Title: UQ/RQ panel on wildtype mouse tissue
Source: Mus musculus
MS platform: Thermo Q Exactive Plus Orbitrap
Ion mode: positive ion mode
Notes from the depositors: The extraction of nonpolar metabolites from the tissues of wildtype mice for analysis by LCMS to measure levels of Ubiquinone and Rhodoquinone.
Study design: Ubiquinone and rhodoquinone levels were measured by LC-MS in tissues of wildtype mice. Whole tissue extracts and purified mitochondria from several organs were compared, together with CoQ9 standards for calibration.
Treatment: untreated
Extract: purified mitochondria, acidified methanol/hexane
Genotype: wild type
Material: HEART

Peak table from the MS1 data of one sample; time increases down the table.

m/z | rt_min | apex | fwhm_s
820.596 | 9.80 | 1.9e4 | 16
983.480 | 9.80 | 1.7e4 | 4
623.504 | 9.81 | 4.3e4 | 43
960.560 | 9.81 | 2.6e4 | 7
927.523 | 9.81 | 2.4e4 | 5
815.557 | 9.81 | 6.3e4 | 9
601.521 | 9.81 | 3.7e4 | 14
864.591 | 9.81 | 3.4e4 | 11
907.617 | 9.81 | 3.3e4 | 4
846.475 | 9.81 | 3.3e4 | 4
880.452 | 9.81 | 3.2e4 | 2
616.187 | 9.81 | 3.1e4 | 2
842.571 | 9.81 | 2.7e4 | 1
980.482 | 9.81 | 2.1e4 | 2
978.460 | 9.81 | 1.9e4 | 1
726.520 | 9.81 | 1.7e4 | 4
626.522 | 9.81 | 3.6e4 | 13
864.609 | 9.81 | 3.2e4 | 5
852.479 | 9.81 | 3.0e4 | 3
895.485 | 9.81 | 2.0e4 | 3
834.617 | 9.81 | 1.7e4 | 1
891.468 | 9.82 | 2.6e4 | 8
949.545 | 9.82 | 1.7e4 | 1
850.475 | 9.82 | 4.9e4 | 8
878.495 | 9.82 | 4.5e4 | 6
877.504 | 9.82 | 3.4e4 | 8
844.618 | 9.82 | 3.0e4 | 12
847.490 | 9.82 | 2.3e4 | 2
828.673 | 9.82 | 2.1e4 | 4
654.553 | 9.82 | 1.7e4 | 7
882.468 | 9.82 | 1.9e4 | 2
851.478 | 9.83 | 2.6e4 | 7
940.488 | 9.83 | 2.6e4 | 6
844.472 | 9.83 | 5.7e4 | 12
946.560 | 9.83 | 3.9e4 | 3
890.465 | 9.83 | 3.0e4 | 7
600.512 | 9.83 | 2.2e4 | 7
934.537 | 9.83 | 1.9e4 | 6
758.225 | 9.83 | 1.9e4 | 6
748.528 | 9.83 | 1.8e4 | 1
645.547 | 9.83 | 1.7e4 | 9
876.498 | 9.83 | 5.0e4 | 8
842.437 | 9.83 | 2.9e4 | 6
880.437 | 9.83 | 2.7e4 | 5
903.585 | 9.83 | 2.1e4 | 2
868.467 | 9.83 | 1.8e4 | 6
977.465 | 9.84 | 3.9e4 | 8
866.442 | 9.84 | 2.7e4 | 11
842.565 | 9.84 | 2.7e4 | 2
828.508 | 9.84 | 2.0e4 | 10
917.478 | 9.84 | 2.7e4 | 9
900.517 | 9.84 | 2.2e4 | 6
939.478 | 9.84 | 3.5e4 | 10
865.609 | 9.84 | 2.0e4 | 1
978.470 | 9.85 | 2.3e4 | 8
854.406 | 9.85 | 3.0e4 | 7
800.664 | 9.85 | 2.5e4 | 1
979.469 | 9.85 | 2.4e4 | 9
842.572 | 9.85 | 2.3e4 | 4
903.561 | 9.85 | 2.0e4 | 3
656.569 | 9.85 | 1.7e4 | 14
865.594 | 9.86 | 2.4e4 | 4
803.448 | 9.86 | 1.8e4 | 8
808.685 | 9.86 | 1.8e4 | 1
748.529 | 9.87 | 1.7e4 | 1
874.750 | 9.87 | 1.9e4 | 1
874.720 | 9.88 | 1.7e4 | 11
946.545 | 9.89 | 1.9e4 | 1
960.548 | 9.89 | 1.9e4 | 1
809.581 | 9.90 | 1.7e4 | 1
817.668 | 9.91 | 4.2e4 | 1
907.635 | 9.91 | 3.8e4 | 9
946.560 | 9.91 | 2.2e4 | 2
927.746 | 9.92 | 2.4e4 | 1
927.537 | 9.92 | 1.9e4 | 1
842.567 | 9.92 | 2.3e4 | 5
801.676 | 9.92 | 1.9e4 | 1
827.682 | 9.92 | 1.9e4 | 6
862.553 | 9.92 | 2.5e4 | 2
927.522 | 9.92 | 2.1e4 | 2
926.538 | 9.92 | 2.8e4 | 2
945.500 | 9.93 | 2.8e4 | 1
865.589 | 9.93 | 2.4e4 | 33
881.608 | 9.93 | 1.9e4 | 8
872.632 | 9.93 | 2.6e4 | 12
931.513 | 9.94 | 2.6e4 | 9
880.618 | 9.94 | 3.8e4 | 8
749.522 | 9.95 | 2.5e4 | 8
882.631 | 9.95 | 1.8e4 | 2
945.480 | 9.95 | 2.7e4 | 2
862.541 | 9.95 | 2.3e4 | 9
939.468 | 9.95 | 1.9e4 | 1
600.511 | 9.96 | 1.7e4 | 2
926.534 | 9.96 | 2.9e4 | 1
908.650 | 9.96 | 1.9e4 | 2
876.555 | 9.96 | 2.7e4 | 2
801.683 | 9.97 | 2.0e4 | 4
903.579 | 9.97 | 1.7e4 | 2
844.460 | 9.97 | 2.5e4 | 2
817.673 | 9.97 | 3.9e4 | 2
944.494 | 9.97 | 3.5e4 | 1
800.657 | 9.97 | 2.6e4 | 8
624.506 | 9.97 | 2.3e4 | 16
850.489 | 9.97 | 1.8e4 | 2
809.568 | 9.98 | 3.1e4 | 5
864.589 | 9.98 | 2.8e4 | 2
913.602 | 9.99 | 1.9e4 | 6
842.573 | 9.99 | 1.9e4 | 4
876.567 | 10.00 | 2.4e4 | 1
848.647 | 10.00 | 2.3e4 | 3
817.660 | 10.00 | 3.2e4 | 1
832.656 | 10.00 | 3.1e4 | 3
757.556 | 10.01 | 1.7e4 | 5
880.488 | 10.01 | 1.7e4 | 2
783.566 | 10.01 | 5.8e4 | 6
860.521 | 10.01 | 3.7e4 | 21
912.574 | 10.02 | 4.6e4 | 6
862.548 | 10.02 | 4.0e4 | 5
848.665 | 10.02 | 2.5e4 | 4
922.725 | 10.02 | 2.1e4 | 4
809.590 | 10.02 | 6.1e4 | 5
881.489 | 10.02 | 3.6e4 | 3
907.534 | 10.02 | 3.2e4 | 2
861.535 | 10.02 | 2.2e4 | 20
832.661 | 10.02 | 3.3e4 | 4
808.475 | 10.02 | 2.3e4 | 1
935.592 | 10.02 | 2.1e4 | 2
781.551 | 10.02 | 1.8e4 | 2
835.658 | 10.02 | 1.7e4 | 6
780.550 | 10.02 | 4.0e4 | 5
756.551 | 10.02 | 3.7e4 | 5
850.529 | 10.02 | 1.7e4 | 2
932.529 | 10.03 | 9.1e4 | 3
858.520 | 10.03 | 7.7e4 | 5
885.555 | 10.03 | 6.2e4 | 18
856.501 | 10.03 | 3.4e4 | 3
771.509 | 10.03 | 3.1e4 | 5
999.514 | 10.03 | 2.0e4 | 2
884.541 | 10.03 | 2.0e4 | 4
697.480 | 10.03 | 2.1e4 | 6
876.576 | 10.04 | 3.6e4 | 2
833.663 | 10.04 | 1.8e4 | 4
882.605 | 10.04 | 2.0e4 | 2
826.670 | 10.04 | 2.0e4 | 3
839.563 | 10.05 | 2.1e4 | 2
877.577 | 10.05 | 1.8e4 | 3
878.585 | 10.05 | 1.7e4 | 2
798.531 | 10.05 | 2.0e4 | 2
908.629 | 10.05 | 1.8e4 | 2
793.682 | 10.06 | 1.9e4 | 11
835.527 | 10.06 | 1.8e4 | 3
774.613 | 10.06 | 1.7e4 | 1
631.553 | 10.06 | 2.3e4 | 5
824.564 | 10.06 | 2.2e4 | 3
850.481 | 10.06 | 1.9e4 | 1
817.669 | 10.06 | 3.8e4 | 4
828.510 | 10.06 | 3.4e4 | 5
802.474 | 10.06 | 2.2e4 | 3
925.516 | 10.07 | 8.2e4 | 6
947.502 | 10.07 | 2.4e4 | 2
927.530 | 10.07 | 3.1e4 | 3
881.603 | 10.07 | 2.0e4 | 2
834.513 | 10.07 | 2.4e4 | 3
736.580 | 10.07 | 2.1e4 | 4
826.693 | 10.07 | 1.9e4 | 1
864.604 | 10.08 | 2.1e4 | 3
903.591 | 10.08 | 1.8e4 | 2
854.589 | 10.08 | 1.7e4 | 3
801.677 | 10.09 | 2.4e4 | 12
927.742 | 10.10 | 1.7e4 | 2
892.651 | 10.10 | 3.3e4 | 34
944.479 | 10.12 | 2.1e4 | 7
839.545 | 10.12 | 2.7e4 | 41
844.601 | 10.12 | 2.5e4 | 7
876.559 | 10.12 | 3.3e4 | 11
908.643 | 10.12 | 2.3e4 | 20
886.554 | 10.12 | 2.0e4 | 2
862.543 | 10.12 | 1.7e4 | 4
774.609 | 10.13 | 2.3e4 | 8
834.617 | 10.13 | 1.8e4 | 3
864.591 | 10.14 | 2.0e4 | 4
931.527 | 10.14 | 1.7e4 | 2
826.684 | 10.14 | 2.3e4 | 14
631.552 | 10.14 | 1.9e4 | 20
776.551 | 10.14 | 1.7e4 | 4
842.557 | 10.15 | 1.8e4 | 3
800.655 | 10.15 | 2.5e4 | 29
926.524 | 10.16 | 2.5e4 | 5
749.522 | 10.16 | 2.1e4 | 23
774.603 | 10.17 | 1.9e4 | 2
931.516 | 10.17 | 2.0e4 | 12
944.478 | 10.17 | 2.0e4 | 12
776.554 | 10.17 | 1.7e4 | 2
856.513 | 10.18 | 2.0e4 | 5
844.616 | 10.19 | 2.4e4 | 1
882.619 | 10.19 | 2.8e4 | 24
746.583 | 10.21 | 1.8e4 | 1
886.548 | 10.21 | 2.2e4 | 4
864.584 | 10.23 | 2.0e4 | 3
903.589 | 10.23 | 1.8e4 | 5
886.558 | 10.25 | 2.0e4 | 3
926.525 | 10.25 | 2.0e4 | 3
844.600 | 10.26 | 2.5e4 | 4
746.576 | 10.27 | 2.2e4 | 17
834.610 | 10.27 | 1.7e4 | 1
886.541 | 10.27 | 2.6e4 | 2
736.579 | 10.29 | 2.3e4 | 28
844.613 | 10.29 | 2.5e4 | 2
816.680 | 10.29 | 7.9e4 | 71
872.630 | 10.29 | 2.5e4 | 19
877.557 | 10.29 | 1.9e4 | 22
876.556 | 10.30 | 3.2e4 | 37
774.609 | 10.30 | 2.0e4 | 8
776.551 | 10.30 | 1.9e4 | 13
649.519 | 10.32 | 2.6e4 | 30
725.521 | 10.32 | 1.8e4 | 29
601.523 | 10.32 | 2.4e4 | 33
856.505 | 10.32 | 1.9e4 | 2
780.558 | 10.33 | 1.7e4 | 21
874.745 | 10.33 | 2.0e4 | 6
886.548 | 10.33 | 2.1e4 | 4
809.571 | 10.33 | 1.7e4 | 1
801.683 | 10.34 | 2.2e4 | 12
817.672 | 10.35 | 4.4e4 | 47
859.529 | 10.35 | 2.8e4 | 55
844.599 | 10.35 | 2.5e4 | 5
854.583 | 10.35 | 1.8e4 | 3
931.523 | 10.36 | 2.1e4 | 5
926.536 | 10.36 | 2.0e4 | 1
872.638 | 10.36 | 1.7e4 | 3
744.562 | 10.37 | 1.7e4 | 2
881.618 | 10.37 | 2.5e4 | 71
774.610 | 10.38 | 2.2e4 | 7
908.627 | 10.38 | 1.7e4 | 3
874.745 | 10.41 | 2.0e4 | 4
864.593 | 10.41 | 1.8e4 | 2
886.550 | 10.42 | 2.1e4 | 4
903.576 | 10.44 | 1.7e4 | 4
872.634 | 10.44 | 2.1e4 | 24
801.682 | 10.45 | 2.1e4 | 22
931.513 | 10.45 | 1.7e4 | 1
736.584 | 10.45 | 1.7e4 | 1
704.588 | 10.46 | 1.8e4 | 2
926.522 | 10.47 | 2.4e4 | 14
908.641 | 10.48 | 1.7e4 | 2
860.512 | 10.49 | 2.1e4 | 11
944.484 | 10.49 | 1.7e4 | 2
842.661 | 10.50 | 1.9e4 | 2
774.606 | 10.50 | 1.9e4 | 9
856.516 | 10.50 | 1.9e4 | 1
832.243 | 10.50 | 2.9e4 | 40
789.540 | 10.51 | 5.7e4 | 3
844.616 | 10.51 | 2.1e4 | 2
746.576 | 10.52 | 2.3e4 | 5
741.527 | 10.53 | 6.9e4 | 46
749.524 | 10.53 | 2.0e4 | 7
631.558 | 10.53 | 1.8e4 | 8
882.619 | 10.53 | 2.4e4 | 6
931.515 | 10.54 | 1.9e4 | 4
844.619 | 10.56 | 2.1e4 | 3
678.477 | 10.56 | 1.8e4 | 23
926.521 | 10.57 | 2.0e4 | 2
761.217 | 10.58 | 1.9e4 | 31
874.739 | 10.58 | 2.0e4 | 2
872.625 | 10.58 | 1.9e4 | 1
776.559 | 10.59 | 1.7e4 | 13
926.535 | 10.60 | 1.8e4 | 2
789.540 | 10.61 | 6.4e4 | 4
844.599 | 10.61 | 1.9e4 | 1
800.655 | 10.61 | 2.0e4 | 1
864.575 | 10.61 | 1.8e4 | 4
865.588 | 10.62 | 1.8e4 | 15
903.588 | 10.63 | 1.8e4 | 1
746.576 | 10.63 | 2.2e4 | 20
844.609 | 10.63 | 2.1e4 | 4
874.743 | 10.63 | 1.7e4 | 7
891.640 | 10.64 | 2.0e4 | 7
716.532 | 10.64 | 1.8e4 | 6
800.649 | 10.65 | 2.1e4 | 9
774.600 | 10.65 | 1.7e4 | 1
903.590 | 10.65 | 1.9e4 | 4
882.619 | 10.66 | 2.6e4 | 25
834.510 | 10.66 | 1.7e4 | 6
749.523 | 10.67 | 2.0e4 | 11
860.511 | 10.67 | 1.9e4 | 3
844.600 | 10.68 | 2.2e4 | 14
774.609 | 10.68 | 1.9e4 | 10
813.676 | 10.69 | 6.9e4 | 15
892.652 | 10.70 | 2.1e4 | 4
890.629 | 10.72 | 3.3e4 | 4
856.505 | 10.73 | 2.4e4 | 67
860.519 | 10.73 | 1.8e4 | 2
834.514 | 10.74 | 1.7e4 | 2
931.511 | 10.75 | 1.7e4 | 1
789.538 | 10.75 | 6.0e4 | 16
881.621 | 10.75 | 2.1e4 | 2
749.522 | 10.76 | 1.7e4 | 7
891.635 | 10.76 | 1.8e4 | 3
903.587 | 10.78 | 1.8e4 | 4
926.522 | 10.78 | 2.1e4 | 15
834.622 | 10.78 | 1.7e4 | 2
890.623 | 10.81 | 2.8e4 | 8
631.559 | 10.81 | 1.7e4 | 16
860.512 | 10.81 | 1.9e4 | 10
814.535 | 10.82 | 6.2e4 | 10
864.567 | 10.83 | 1.8e4 | 1
874.741 | 10.83 | 1.9e4 | 4
749.534 | 10.84 | 1.8e4 | 3
892.651 | 10.84 | 1.7e4 | 11
736.580 | 10.86 | 2.0e4 | 20
865.585 | 10.86 | 1.8e4 | 10
931.519 | 10.86 | 2.4e4 | 22
876.551 | 10.87 | 2.0e4 | 22
817.680 | 10.87 | 3.1e4 | 1
903.583 | 10.89 | 1.9e4 | 5
800.637 | 10.90 | 1.7e4 | 2
890.625 | 10.91 | 2.4e4 | 5
886.542 | 10.91 | 2.5e4 | 34
839.544 | 10.91 | 2.2e4 | 14
774.607 | 10.91 | 2.0e4 | 6
789.537 | 10.92 | 5.5e4 | 4
774.598 | 10.92 | 1.7e4 | 4
860.504 | 10.93 | 1.8e4 | 1
813.701 | 10.95 | 5.8e4 | 2
817.672 | 10.95 | 3.7e4 | 6
814.559 | 10.96 | 4.4e4 | 1
746.576 | 10.96 | 2.0e4 | 13
926.522 | 10.97 | 1.8e4 | 5
946.480 | 10.98 | 2.2e4 | 8
801.683 | 10.98 | 1.8e4 | 5
903.587 | 10.99 | 1.8e4 | 3
943.484 | 10.99 | 7.6e4 | 9
817.680 | 10.99 | 2.5e4 | 2
847.472 | 10.99 | 1.8e4 | 8
839.541 | 10.99 | 1.9e4 | 7
944.484 | 11.00 | 5.1e4 | 10
846.471 | 11.00 | 2.3e4 | 4
774.604 | 11.00 | 1.8e4 | 10
813.675 | 11.00 | 5.6e4 | 2
890.598 | 11.00 | 2.2e4 | 1
858.505 | 11.02 | 1.8e4 | 2
926.524 | 11.02 | 2.1e4 | 4
813.675 | 11.03 | 5.2e4 | 1
844.616 | 11.04 | 1.8e4 | 2
749.531 | 11.04 | 1.7e4 | 2
801.683 | 11.05 | 1.8e4 | 9
736.579 | 11.05 | 1.9e4 | 11
814.559 | 11.05 | 4.6e4 | 2
800.641 | 11.06 | 1.7e4 | 3
749.527 | 11.06 | 1.7e4 | 4
863.556 | 11.07 | 2.2e4 | 1
736.574 | 11.09 | 1.8e4 | 2
813.675 | 11.09 | 6.2e4 | 5
844.605 | 11.10 | 2.1e4 | 13
890.620 | 11.10 | 1.9e4 | 1
854.583 | 11.10 | 1.8e4 | 6
807.573 | 11.10 | 1.9e4 | 58
789.540 | 11.11 | 5.5e4 | 2
890.605 | 11.11 | 2.4e4 | 3
828.510 | 11.11 | 1.8e4 | 14
903.581 | 11.11 | 1.8e4 | 5
809.587 | 11.12 | 2.2e4 | 9
749.521 | 11.13 | 1.8e4 | 3
736.579 | 11.14 | 1.9e4 | 13
814.559 | 11.14 | 4.3e4 | 2
926.522 | 11.15 | 3.4e4 | 24
800.643 | 11.16 | 1.7e4 | 5
789.543 | 11.17 | 4.9e4 | 2
890.599 | 11.17 | 2.5e4 | 2
813.701 | 11.18 | 6.3e4 | 3
680.482 | 11.18 | 1.9e4 | 27
813.676 | 11.18 | 6.3e4 | 2
807.575 | 11.18 | 1.7e4 | 6
927.523 | 11.18 | 1.7e4 | 14
800.652 | 11.19 | 1.7e4 | 6
874.743 | 11.19 | 1.8e4 | 8
860.510 | 11.19 | 1.7e4 | 10
876.558 | 11.20 | 1.9e4 | 2
858.510 | 11.20 | 2.3e4 | 12
800.639 | 11.20 | 1.7e4 | 3
890.607 | 11.22 | 2.2e4 | 2
890.597 | 11.24 | 2.1e4 | 1
931.519 | 11.24 | 2.1e4 | 18
882.619 | 11.24 | 2.2e4 | 25
801.686 | 11.24 | 1.7e4 | 8
774.606 | 11.25 | 2.0e4 | 11
892.661 | 11.25 | 1.7e4 | 3
876.553 | 11.25 | 1.9e4 | 5
890.617 | 11.26 | 2.0e4 | 2
874.743 | 11.28 | 1.7e4 | 2
864.564 | 11.28 | 1.8e4 | 2
800.637 | 11.29 | 1.7e4 | 2
789.542 | 11.29 | 5.1e4 | 2
859.526 | 11.30 | 2.2e4 | 2
890.616 | 11.30 | 2.1e4 | 1
813.676 | 11.31 | 6.3e4 | 7
903.584 | 11.32 | 1.8e4 | 3
776.559 | 11.33 | 1.8e4 | 34
872.635 | 11.33 | 1.7e4 | 10
844.606 | 11.33 | 1.9e4 | 12
